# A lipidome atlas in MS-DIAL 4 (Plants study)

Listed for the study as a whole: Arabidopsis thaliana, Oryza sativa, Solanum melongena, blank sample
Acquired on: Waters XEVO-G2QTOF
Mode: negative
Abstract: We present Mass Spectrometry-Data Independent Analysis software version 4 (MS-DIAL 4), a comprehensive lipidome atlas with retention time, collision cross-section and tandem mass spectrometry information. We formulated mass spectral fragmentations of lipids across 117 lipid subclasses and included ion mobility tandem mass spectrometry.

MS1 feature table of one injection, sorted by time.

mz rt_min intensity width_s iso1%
756.485 3.68 1.1e3 6 -
1451.962 3.68 9.4e2 3 -
707.467 3.70 1.1e4 5 50
829.516 3.72 1.3e4 5 -
779.500 3.72 3.2e3 5 -
769.502 3.72 2.4e3 8 -
832.528 3.72 9.8e2 5 -
790.528 3.72 9.3e2 10 -
983.596 3.74 4.3e4 5 -
817.516 3.74 3.5e4 4 52
985.601 3.74 1.0e4 5 -
681.453 3.74 1.1e3 8 -
998.618 3.74 9.7e2 9 -
1001.605 3.74 8.6e2 9 -
824.546 3.77 2.6e4 7 -
1598.067 3.80 1.3e3 6 137
819.527 3.83 5.9e5 6 50
834.545 3.83 7.9e3 9 -
837.522 3.83 4.1e3 7 -
809.498 3.83 3.1e3 6 -
1458.998 3.83 1.1e3 6 -
793.516 3.86 5.6e4 6 49
745.504 3.86 2.2e4 8 45
843.532 3.86 1.8e4 8 50
709.483 3.86 1.2e4 6 -
683.469 3.86 8.9e3 8 47
1520.030 3.86 3.0e3 6 -
1512.026 3.86 1.3e3 8 -
959.596 3.90 1.1e5 6 -
961.601 3.90 1.9e4 6 28
974.615 3.90 1.7e3 6 -
997.617 3.90 9.9e2 14 -
847.529 3.90 8.0e2 10 -
719.488 3.93 5.1e4 8 42
1476.035 3.93 7.8e2 6 -
800.547 3.96 4.5e4 6 50
985.612 3.96 1.6e4 6 66
835.539 3.96 4.7e3 6 -
788.553 3.96 1.8e3 6 -
837.528 3.96 8.5e2 12 -
